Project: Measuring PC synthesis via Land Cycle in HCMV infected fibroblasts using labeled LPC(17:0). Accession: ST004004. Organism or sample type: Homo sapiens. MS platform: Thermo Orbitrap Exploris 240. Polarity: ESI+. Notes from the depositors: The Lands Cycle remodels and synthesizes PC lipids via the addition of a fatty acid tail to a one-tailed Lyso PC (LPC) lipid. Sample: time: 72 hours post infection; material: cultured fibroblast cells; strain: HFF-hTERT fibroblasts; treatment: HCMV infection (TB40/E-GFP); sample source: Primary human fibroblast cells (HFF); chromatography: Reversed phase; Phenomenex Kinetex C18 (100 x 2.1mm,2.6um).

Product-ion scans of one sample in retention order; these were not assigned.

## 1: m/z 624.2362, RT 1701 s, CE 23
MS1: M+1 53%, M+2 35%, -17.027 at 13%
588.823/100
505.727/98
157.117/96
354.359/89
571.056/89
207.935/87

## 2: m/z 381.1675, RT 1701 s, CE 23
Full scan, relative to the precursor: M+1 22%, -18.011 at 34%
381.167/100
228.971/10
257.051/7
375.964/6
244.977/6
115.054/6
55.895/6
185.814/5
379.365/5
102.895/5

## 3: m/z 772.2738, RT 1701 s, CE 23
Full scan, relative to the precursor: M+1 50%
221.085/100
197.112/89
465.217/88
241.862/87
228.024/87
594.721/86
295.103/85
125.891/80
208.043/75
221.916/74
98.899/73

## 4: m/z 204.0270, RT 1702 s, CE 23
204.027/100
130.081/13
127.150/12
106.014/12
59.022/11

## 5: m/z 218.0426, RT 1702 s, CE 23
218.042/100
202.090/37
58.965/24
80.016/20
59.994/19

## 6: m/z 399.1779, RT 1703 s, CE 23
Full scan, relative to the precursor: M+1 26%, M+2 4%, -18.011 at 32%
399.178/100
347.053/2
109.929/2
100.028/2
177.836/2

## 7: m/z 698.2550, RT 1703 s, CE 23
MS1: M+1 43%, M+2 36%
414.190/100
88.978/93
536.883/78
437.765/78

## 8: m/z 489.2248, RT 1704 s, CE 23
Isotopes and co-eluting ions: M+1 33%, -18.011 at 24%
489.226/100
55.011/8
88.978/8
190.807/8

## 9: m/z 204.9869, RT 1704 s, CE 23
204.987/100
88.978/27
163.858/13
72.005/12

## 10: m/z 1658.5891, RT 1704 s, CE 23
522.072/100
361.966/97
718.206/92
290.895/85
412.025/80

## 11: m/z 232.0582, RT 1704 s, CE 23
232.058/100
202.090/17
95.025/13
117.098/12
107.046/12
176.197/11

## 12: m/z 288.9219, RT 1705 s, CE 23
90.977/100
220.935/99
78.182/73
70.128/62
64.404/60
55.539/59
51.288/57
81.495/55

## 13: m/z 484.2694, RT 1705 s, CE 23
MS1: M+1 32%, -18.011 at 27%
484.274/100
143.143/78
279.004/69
59.976/67
135.096/63

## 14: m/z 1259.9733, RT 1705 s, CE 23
564.846/100
142.719/100
206.292/97
282.925/93
427.544/93
320.836/92
139.786/89

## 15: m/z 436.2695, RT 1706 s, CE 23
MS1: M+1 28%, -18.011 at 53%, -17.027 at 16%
228.971/100
228.960/85
199.799/72
317.923/62
127.906/61
56.008/61
155.161/55

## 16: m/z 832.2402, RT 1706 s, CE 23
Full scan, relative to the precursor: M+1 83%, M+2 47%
356.071/100
355.070/97
299.063/28
477.654/25
281.052/24
310.043/24
131.865/23
337.683/23
221.084/22
415.035/22
684.553/21
220.807/21

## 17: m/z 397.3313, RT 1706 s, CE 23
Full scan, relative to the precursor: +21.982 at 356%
397.330/100
325.101/50
97.089/50
147.938/49
321.888/48

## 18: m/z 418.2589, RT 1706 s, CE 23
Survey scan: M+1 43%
88.978/100
75.318/99
69.794/96
243.197/89
102.314/78
223.366/78
125.355/76
54.636/73
53.776/72
129.405/70
139.678/69

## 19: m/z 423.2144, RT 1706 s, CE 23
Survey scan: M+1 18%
423.214/100
222.063/12
292.135/12
74.948/11
61.019/10
115.052/10
175.105/10
173.854/9
72.875/9

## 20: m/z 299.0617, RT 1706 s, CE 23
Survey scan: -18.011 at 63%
202.090/100
206.774/64
260.016/58
192.159/55
51.005/53
79.969/51
237.802/49
184.041/48

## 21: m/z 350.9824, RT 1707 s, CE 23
202.077/100
117.027/23
92.086/21
96.054/19

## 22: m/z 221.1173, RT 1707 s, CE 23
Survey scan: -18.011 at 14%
221.117/100
202.078/47
90.977/33
88.978/9
82.069/7
215.195/7

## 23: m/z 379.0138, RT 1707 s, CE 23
202.077/100
97.012/21
139.950/20
112.135/20
273.853/19
50.962/18

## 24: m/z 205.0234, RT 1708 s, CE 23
205.023/100
202.078/54
88.978/14
203.083/7

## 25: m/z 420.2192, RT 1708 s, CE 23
202.078/100
228.964/65
162.130/17
273.744/17
177.852/17
268.978/17
91.915/15
132.126/15
95.083/14

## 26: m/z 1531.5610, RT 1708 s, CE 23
202.078/100
612.316/28
657.288/27
639.508/26
256.338/26
998.601/24

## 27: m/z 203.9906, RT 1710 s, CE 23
203.990/100
194.783/13

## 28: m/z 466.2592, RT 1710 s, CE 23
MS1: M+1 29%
145.094/100
128.088/99
151.095/93
64.951/92
309.220/90

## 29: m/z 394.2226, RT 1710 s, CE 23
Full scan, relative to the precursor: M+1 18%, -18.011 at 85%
228.964/100
88.978/80
123.995/69
355.902/64
188.885/59
84.882/56

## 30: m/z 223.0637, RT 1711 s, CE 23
223.063/100
50.032/22
63.072/21
111.856/19

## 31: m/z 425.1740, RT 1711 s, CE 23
425.175/100
296.028/45
160.055/44
106.977/43
185.888/40
105.928/38
286.048/37

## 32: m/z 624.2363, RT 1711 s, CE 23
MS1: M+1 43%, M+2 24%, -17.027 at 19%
103.076/100
187.199/100
114.130/99
228.971/96

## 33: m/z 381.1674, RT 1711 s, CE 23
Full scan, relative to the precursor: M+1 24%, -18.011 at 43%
381.167/100
228.970/31
217.871/8
127.996/8
89.979/7
368.837/7
67.015/6
107.120/6

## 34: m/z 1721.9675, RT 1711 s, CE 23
1585.266/100
649.157/88
549.568/86
293.485/85
160.600/78

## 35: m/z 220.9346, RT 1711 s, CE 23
90.977/100
164.190/29
151.085/26

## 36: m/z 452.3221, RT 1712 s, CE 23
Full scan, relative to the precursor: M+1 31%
202.089/100
352.313/66
359.110/60
405.476/58
403.009/56
88.978/54
61.038/45

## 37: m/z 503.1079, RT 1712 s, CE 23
299.062/100
415.039/58
281.051/44
228.966/36
202.861/31
149.045/30
103.022/30
381.322/28
384.812/27
120.073/27
422.948/26

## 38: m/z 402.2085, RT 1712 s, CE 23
202.089/100
148.925/58
126.986/56
379.982/55
152.937/53

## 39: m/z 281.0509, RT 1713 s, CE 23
281.051/100
178.188/51
92.013/46
98.108/45
171.034/44

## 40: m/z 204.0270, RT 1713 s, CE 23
204.027/100
51.048/15

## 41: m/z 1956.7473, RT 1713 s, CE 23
151.619/100
526.516/89
224.956/85
190.016/85
534.830/81

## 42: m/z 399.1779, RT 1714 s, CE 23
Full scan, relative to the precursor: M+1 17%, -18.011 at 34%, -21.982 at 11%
399.177/100
90.976/2
176.072/2
65.982/2

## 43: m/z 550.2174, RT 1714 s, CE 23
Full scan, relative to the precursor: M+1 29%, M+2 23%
88.978/100
255.149/95
399.665/93
91.009/85
354.108/76
252.236/70

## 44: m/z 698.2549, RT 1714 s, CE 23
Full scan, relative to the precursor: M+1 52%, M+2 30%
295.104/100
669.825/65
112.883/64
212.214/62
624.232/62
285.230/62
207.179/59
148.885/58

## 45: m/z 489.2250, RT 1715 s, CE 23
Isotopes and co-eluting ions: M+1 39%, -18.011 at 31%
489.225/100
202.090/17
418.995/13
228.969/10
162.888/9
173.957/9
107.855/9
304.017/8
263.733/8
216.936/8
108.124/8
214.198/8

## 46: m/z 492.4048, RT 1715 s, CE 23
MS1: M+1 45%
228.971/100
268.859/34
451.652/30
227.114/29
230.017/29
471.280/29
188.005/29

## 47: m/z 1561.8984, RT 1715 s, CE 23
228.961/100
202.089/86
1183.026/59
1090.051/56
1191.597/56
979.295/53
407.358/53
909.375/53
1520.251/52
231.671/52
351.406/52
665.146/51

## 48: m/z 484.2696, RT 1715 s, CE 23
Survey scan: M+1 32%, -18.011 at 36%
202.089/100
484.272/93
93.420/64
56.273/62
67.496/61
64.099/59
324.571/58
61.185/58
168.720/57
96.087/54
59.834/54
90.665/52
55.394/52

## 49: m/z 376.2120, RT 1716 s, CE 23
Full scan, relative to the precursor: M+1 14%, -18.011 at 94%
111.963/100
159.183/86
258.850/85
124.135/80

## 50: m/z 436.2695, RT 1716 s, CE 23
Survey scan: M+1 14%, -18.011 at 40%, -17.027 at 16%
228.967/100
226.736/96
397.018/94
307.074/93
146.840/85
230.109/84
56.061/82
52.018/78

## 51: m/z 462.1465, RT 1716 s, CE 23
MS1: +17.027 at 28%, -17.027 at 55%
271.054/100
292.297/80
354.851/79
90.873/78
99.079/78
79.964/71

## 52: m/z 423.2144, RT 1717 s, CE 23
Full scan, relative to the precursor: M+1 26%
423.214/100
282.348/8
228.968/8
113.854/7
168.213/7
192.857/7
63.908/7

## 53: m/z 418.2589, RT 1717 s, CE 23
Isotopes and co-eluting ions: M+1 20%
203.835/100
337.408/98
88.978/97
324.237/96
238.991/83
96.981/79
78.096/74

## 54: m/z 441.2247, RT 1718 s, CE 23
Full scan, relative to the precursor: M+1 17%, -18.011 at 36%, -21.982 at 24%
441.225/100
267.783/4
217.217/4
136.865/4
175.084/4
266.190/3

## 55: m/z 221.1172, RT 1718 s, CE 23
221.117/100
90.977/23
77.047/7
112.010/6

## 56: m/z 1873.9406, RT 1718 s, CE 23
1572.146/100
200.289/98
1388.645/91
151.834/91
1353.059/91

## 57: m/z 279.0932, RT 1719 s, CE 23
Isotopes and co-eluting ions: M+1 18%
279.093/100
202.089/10
88.978/7
128.993/6
77.993/6
89.985/6
140.935/5

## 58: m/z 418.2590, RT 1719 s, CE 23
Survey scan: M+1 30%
202.090/100
84.901/58
145.143/55
101.009/54
230.852/47
58.032/46

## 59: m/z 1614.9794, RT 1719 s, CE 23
628.832/100
645.183/89
331.989/88

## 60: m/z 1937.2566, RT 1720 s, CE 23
228.962/100
228.976/36
309.330/35
161.096/34
160.500/33
415.933/31
168.060/30
1160.249/30
948.750/30
154.067/29
360.570/28
228.530/26

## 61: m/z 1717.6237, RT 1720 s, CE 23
202.089/100
1209.138/71
511.196/66
511.716/64
414.518/64
329.528/62
699.703/61
562.260/61
251.693/59
234.428/59
159.925/59
191.582/58
264.948/58
684.733/57

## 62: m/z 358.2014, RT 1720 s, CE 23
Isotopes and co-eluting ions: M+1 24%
202.089/100
199.145/49
101.972/44

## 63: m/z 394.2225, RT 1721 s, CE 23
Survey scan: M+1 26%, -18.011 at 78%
202.090/100
51.070/55
207.824/54
96.964/54
375.181/49

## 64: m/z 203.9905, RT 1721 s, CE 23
203.991/100
87.970/16
188.812/15
68.968/15

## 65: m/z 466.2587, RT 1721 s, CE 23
202.089/100
228.966/90
215.919/76
92.056/68
96.924/66
82.045/63
94.886/62
412.786/62
129.949/60
64.944/60
57.997/58

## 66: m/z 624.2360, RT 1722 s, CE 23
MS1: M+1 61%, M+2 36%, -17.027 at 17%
228.970/100
272.264/83
612.081/76
137.054/75
524.561/72

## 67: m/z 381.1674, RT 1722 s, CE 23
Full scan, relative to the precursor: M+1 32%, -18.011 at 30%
381.167/100
90.095/7
282.728/6
273.005/6
203.143/6
251.819/6
222.184/5

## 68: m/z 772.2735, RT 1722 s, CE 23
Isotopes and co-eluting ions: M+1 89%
202.078/100
188.204/17
99.959/17
204.253/16
107.993/16
88.066/15

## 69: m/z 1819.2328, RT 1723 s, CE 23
202.078/100
203.083/25
228.964/21
1158.310/21
285.662/20
323.333/19
829.911/18
610.216/17
229.482/17
160.353/15

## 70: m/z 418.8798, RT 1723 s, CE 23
202.078/100
145.169/21
391.094/19
208.957/19
388.399/19
203.085/18
160.182/17
51.896/17
120.010/17

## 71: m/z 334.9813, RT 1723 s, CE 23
202.078/100
203.084/30
202.089/28
228.964/23
181.070/22
137.006/21

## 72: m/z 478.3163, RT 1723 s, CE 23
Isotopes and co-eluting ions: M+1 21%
202.078/100
361.970/25
119.105/21
200.985/20
164.822/18
112.903/18

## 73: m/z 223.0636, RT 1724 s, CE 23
202.078/100
223.064/68
203.081/22
189.038/20
143.889/17
87.867/15

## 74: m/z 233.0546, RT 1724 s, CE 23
233.054/100
202.078/94
177.980/17
79.063/15
70.095/14
103.860/14
77.101/13

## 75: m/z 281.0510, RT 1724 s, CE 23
202.078/100
228.963/68
281.051/45
142.103/19
172.039/18
203.082/17
121.932/17
93.925/17
97.085/17
256.971/17
107.090/16
76.065/16

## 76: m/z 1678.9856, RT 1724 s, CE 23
202.078/100
856.479/26
203.083/22
342.765/21
185.389/20
210.392/20

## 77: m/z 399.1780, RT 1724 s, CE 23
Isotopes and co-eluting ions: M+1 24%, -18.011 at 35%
399.178/100
202.078/12
127.119/2
337.926/2
129.009/2
166.116/2
60.017/2
121.085/2

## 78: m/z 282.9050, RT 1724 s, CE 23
202.078/100
88.978/30
173.115/26
76.930/25

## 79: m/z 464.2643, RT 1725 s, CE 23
202.078/100
89.980/18
82.994/18
234.220/18
195.858/18
216.982/17
225.037/17

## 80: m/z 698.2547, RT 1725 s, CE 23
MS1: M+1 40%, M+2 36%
239.095/100
92.361/83
406.624/83
263.627/83
103.068/81
274.283/75

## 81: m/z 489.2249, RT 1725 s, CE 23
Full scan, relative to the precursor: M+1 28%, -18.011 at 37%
489.226/100
443.294/7
279.500/7
135.273/7
415.040/7
271.469/7
107.822/7
165.704/6
66.832/6
161.667/6

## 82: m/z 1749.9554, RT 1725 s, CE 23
1162.942/100
228.968/96
404.093/94
265.422/91
176.498/88
184.476/88
739.223/86
1407.630/86
613.146/81

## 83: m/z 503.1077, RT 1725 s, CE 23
299.062/100
281.051/46
415.037/46
149.045/31
493.209/27
131.900/27
242.242/26

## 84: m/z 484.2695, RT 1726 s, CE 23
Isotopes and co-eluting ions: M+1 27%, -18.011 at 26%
484.277/100
228.971/87
428.720/75
123.909/60
228.958/60
58.964/59

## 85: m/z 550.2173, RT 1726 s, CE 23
228.961/100
228.974/62
89.022/57
425.404/57
299.123/55
101.006/55
371.165/54
475.285/52
107.080/52

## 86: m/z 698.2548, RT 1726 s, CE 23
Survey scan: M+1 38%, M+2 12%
90.939/100
368.677/97
134.013/86
226.118/85
135.999/84
104.083/77
276.859/74

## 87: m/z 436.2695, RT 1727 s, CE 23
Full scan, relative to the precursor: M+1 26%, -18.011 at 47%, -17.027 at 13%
432.203/100
160.004/89
313.944/79
368.879/78
72.895/76

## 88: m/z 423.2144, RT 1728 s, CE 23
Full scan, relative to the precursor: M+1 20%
423.214/100
389.740/8
102.064/8
62.934/8
88.978/8
246.114/7

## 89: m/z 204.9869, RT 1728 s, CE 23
204.987/100
88.978/17
73.960/12
130.898/11

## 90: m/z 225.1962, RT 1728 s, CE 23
225.196/100
114.087/13
121.085/12

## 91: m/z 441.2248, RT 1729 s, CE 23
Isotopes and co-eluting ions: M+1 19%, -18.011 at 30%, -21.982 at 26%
441.224/100
88.978/5
123.892/4
50.988/3
112.980/3
163.026/3
